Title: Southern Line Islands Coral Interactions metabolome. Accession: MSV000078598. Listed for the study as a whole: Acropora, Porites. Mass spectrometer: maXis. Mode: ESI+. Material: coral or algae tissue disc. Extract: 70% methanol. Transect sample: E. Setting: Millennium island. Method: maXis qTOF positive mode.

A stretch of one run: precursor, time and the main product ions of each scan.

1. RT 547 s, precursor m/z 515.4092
515.402 999
104.105 164
513.384 151
314.212 125
221.148 123
403.254 123
456.266 121
513.309 118
125.018 116
461.331 116
389.302 112
207.065 110
208.183 108
419.192 105
319.210 103
457.387 101
151.104 99
245.126 99
145.100 97
317.197 97
420.171 97
323.094 95

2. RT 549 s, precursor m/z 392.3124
149.021 999
123.041 269
122.052 217
389.246 212
153.054 201
156.171 146
277.149 133
129.889 128
350.338 128
221.108 125
252.276 123
135.043 120
151.148 120
167.031 120
95.086 118
144.133 112
331.176 112
371.925 112
390.243 112
56.931 110
277.184 107
162.058 105

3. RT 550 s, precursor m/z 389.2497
149.022 999
389.245 926
387.230 176
114.090 145
123.038 145
235.129 143
273.176 140
119.084 137
301.207 134
239.099 131
178.999 129
253.130 126
256.124 126
150.022 123
203.179 123
122.058 120
262.109 120
273.226 120
193.086 118
108.035 115
240.989 115
287.120 115

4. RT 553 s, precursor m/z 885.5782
495.296 999
413.262 508
496.299 436
438.499 241
391.279 190
415.273 175
294.933 155
226.946 151
414.271 149
413.317 128
259.173 114
475.325 110
363.286 108
234.270 100
217.096 96
472.175 96
866.569 96
331.278 94
561.229 94
819.219 94
392.311 92
407.253 92

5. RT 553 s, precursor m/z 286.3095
284.289 999
131.085 474
193.125 448
161.132 413
224.236 405
284.187 370
113.057 344
132.977 336
195.097 319
163.038 284
206.962 276
108.087 267
178.164 267
238.248 267
171.029 250
226.144 224
270.182 224
172.106 198
133.075 121
221.049 112
284.355 112

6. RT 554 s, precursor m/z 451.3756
451.379 999
449.291 789
449.221 560
413.262 445
221.117 433
109.100 414
391.294 369
187.145 350
371.139 350
363.165 344
137.065 337
203.140 331
319.175 331
301.215 325
168.103 312
255.928 312
152.146 305
262.216 305
103.917 299
147.039 299
338.200 299
150.091 293

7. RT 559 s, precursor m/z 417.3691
417.368 999
357.242 379
415.274 315
273.187 286
415.354 286
319.249 275
383.167 275
136.037 251
293.130 251
300.207 251
377.272 246
373.332 236
375.180 236
126.926 221
137.137 221
113.057 217
261.141 217
265.138 217
291.124 217
299.187 217
347.227 217
190.078 212

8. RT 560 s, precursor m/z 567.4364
248.129 999
266.138 679
226.948 330
123.116 308
460.269 308
202.125 284
565.332 276
249.126 269
158.963 209
230.118 182
400.241 177
220.132 165
314.188 162
193.118 160
317.169 160
163.112 150
221.142 141
267.136 141
179.071 136
197.062 133
305.132 131
235.129 129

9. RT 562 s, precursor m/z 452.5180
452.517 999
114.089 65
137.100 58
406.278 57
450.502 57
228.262 52
139.074 51
152.146 51
189.162 51
399.200 51
199.941 50
135.036 49
251.082 49
325.112 49
195.144 47
234.124 47
394.154 47
109.099 46
152.114 45
261.021 45
269.178 45
449.316 45

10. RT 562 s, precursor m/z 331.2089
331.204 999
105.068 430
133.038 262
120.087 253
111.049 249
257.084 244
204.102 235
125.022 221
171.097 212
109.063 208
131.980 208
173.092 199
126.100 190
175.074 185
157.110 176
162.063 163
240.258 163
177.066 154
275.094 154
156.012 149
167.173 136
191.078 122

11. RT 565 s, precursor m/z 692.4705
360.321 999
692.470 527
321.127 307
690.484 272
690.531 259
632.442 248
226.943 241
286.319 203
678.449 199
406.327 192
305.197 189
690.513 185
109.101 175
311.179 168
325.159 168
377.196 168
284.287 164
354.306 164
517.461 164
237.085 161
245.220 161
263.129 161

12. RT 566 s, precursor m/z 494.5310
494.529 999
477.480 119
492.282 100
123.078 95
491.292 87
158.959 75
427.147 66
256.303 64
492.323 63
184.894 61
226.949 59
303.152 59
270.273 58
123.035 55
242.140 55
270.247 55
319.214 54
326.333 54
271.875 53
284.298 53
125.089 52
95.085 51

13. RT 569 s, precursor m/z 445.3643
445.359 999
443.344 292
442.146 269
177.182 229
329.179 225
123.113 221
217.045 213
128.947 205
403.106 205
123.038 201
289.259 197
136.046 190
263.073 186
291.266 186
357.173 186
401.230 186
237.056 182
268.264 182
135.112 178
193.075 178
205.073 174
221.114 170

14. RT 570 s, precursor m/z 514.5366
320.865 999
282.174 913
207.127 862
361.319 845
332.118 775
423.133 775
512.430 775
193.083 758
425.252 758
456.341 741
226.950 724
408.354 724
511.299 724
512.810 724
109.094 707
293.915 707
347.274 707
242.918 689
243.942 689
286.311 689
375.310 689
461.069 689

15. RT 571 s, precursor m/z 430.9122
158.959 999
429.313 673
122.102 612
151.148 591
332.221 551
315.066 520
250.111 510
107.081 500
415.257 500
129.053 489
149.129 479
333.174 459
221.078 448
233.109 448
291.157 438
313.161 438
366.170 438
359.120 428
372.216 428
215.152 418
269.125 418
127.986 408

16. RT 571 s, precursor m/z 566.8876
226.950 999
158.960 650
565.325 639
362.925 569
524.315 537
564.390 537
565.379 467
253.067 462
565.291 457
525.307 398
563.370 370
353.144 333
198.143 328
295.945 317
526.329 317
564.589 311
397.288 285
175.134 279
262.960 279
431.894 279
503.406 279
532.341 279

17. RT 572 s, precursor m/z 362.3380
158.961 999
303.162 856
113.056 700
109.096 610
205.124 610
177.091 597
219.055 597
277.137 597
164.075 584
90.985 558
279.199 558
243.119 532
329.174 506
226.950 493
131.089 467
153.045 467
186.111 467
123.111 454
179.150 454
293.123 454
293.171 454
95.084 441

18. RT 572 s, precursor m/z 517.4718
517.466 999
514.528 553
515.539 332
515.434 234
515.367 135
515.334 128
232.122 117
458.392 109
185.124 93
270.337 93
457.390 93
457.076 87
315.185 83
270.311 80
430.253 80
226.949 79
514.812 79
85.963 77
117.089 77
121.096 74
403.249 74
174.939 73

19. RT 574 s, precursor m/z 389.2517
389.248 999
387.242 228
331.259 206
285.807 173
331.158 142
362.381 139
171.079 136
179.141 136
307.185 136
277.205 134
387.205 134
318.180 125
108.055 122
193.081 122
231.128 120
123.078 117
341.201 117
386.819 117
327.189 114
122.104 111
255.205 111
342.191 111

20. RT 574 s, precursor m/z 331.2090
331.209 999
119.084 293
229.096 293
196.026 281
216.129 275
289.114 269
164.903 256
176.114 256
225.104 256
123.118 237
150.022 237
161.130 237
329.147 225
205.815 219
233.202 219
291.127 219
280.298 212
247.093 200
329.195 200
140.998 194
259.275 175
139.060 125

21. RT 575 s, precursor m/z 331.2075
331.208 999
193.089 217
123.081 209
240.301 209
181.080 189
329.206 185
91.052 180
216.882 177
240.258 177
119.079 165
133.066 165
327.172 165
125.096 160
153.070 160
200.209 160
273.151 156
201.854 152
161.102 140
191.065 136
275.115 128
169.003 124
269.139 116

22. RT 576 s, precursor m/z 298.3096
298.310 999
139.112 360
296.283 353
240.239 313
95.084 272
185.125 265
137.096 258
123.116 251
280.297 251
162.997 245
173.123 245
164.916 217
223.135 217
254.186 217
295.275 211
217.032 204
111.064 190
184.881 190
203.146 177
189.163 163
135.108 129
240.261 116

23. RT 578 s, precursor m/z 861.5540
466.531 999
467.536 351
527.291 325
471.232 322
415.171 287
581.231 274
472.236 173
637.282 154
638.314 150
441.290 143
731.408 131
563.223 125
468.537 107
675.366 96
206.140 88
452.513 86
583.360 86
582.244 85
416.170 78
440.199 74
564.243 74
861.562 72

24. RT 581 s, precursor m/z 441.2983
438.498 999
439.499 811
441.299 247
256.293 179
214.258 173
109.100 166
427.278 160
177.163 157
315.156 157
422.433 157
164.083 154
283.131 154
369.212 154
239.102 151
346.122 151
425.412 151
438.234 151
394.295 148
394.441 148
191.122 142
237.222 142
379.257 139

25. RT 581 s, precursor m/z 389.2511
389.249 999
165.051 100
223.125 96
387.178 94
109.103 91
333.261 82
387.236 82
329.222 81
293.134 79
303.224 79
111.074 77
193.083 77
371.184 76
317.207 74
362.383 72
305.196 69
331.220 67
120.078 65
177.084 65
134.098 64
257.145 64
301.176 64

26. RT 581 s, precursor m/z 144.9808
103.954 999
131.958 973
105.949 298
131.058 285
123.964 279
133.953 253
121.964 208
118.050 182

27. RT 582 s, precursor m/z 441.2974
438.500 999
439.503 672
242.275 196
149.126 157
309.128 157
290.150 148
161.069 140
190.166 134
220.939 134
229.054 134
332.183 134
214.249 131
338.335 131
177.121 129
438.238 129
439.275 126
224.742 123
261.147 123
181.162 120
235.194 120
165.087 118
373.154 118

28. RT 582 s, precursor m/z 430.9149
158.961 999
429.318 687
151.141 396
177.087 375
429.185 375
255.135 347
371.218 347
373.230 333
149.020 326
207.093 326
371.127 326
137.091 319
235.139 319
251.126 312
259.121 312
278.133 312
345.264 312
322.211 305
127.110 298
174.117 298
235.057 298
261.137 292

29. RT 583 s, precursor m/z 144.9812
103.953 999
105.953 954
131.962 675
133.091 549
133.960 369
68.045 360
122.968 360
121.970 351
123.969 351
103.970 216

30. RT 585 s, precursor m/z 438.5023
438.502 999
126.015 106
111.114 94
151.082 92
215.101 92
377.222 92
256.766 90
152.148 89
237.186 89
137.135 85
212.952 85
291.155 85
164.916 83
95.082 81
282.141 81
305.235 81
436.264 81
419.229 79
157.098 77
193.039 77
257.225 77
330.210 77
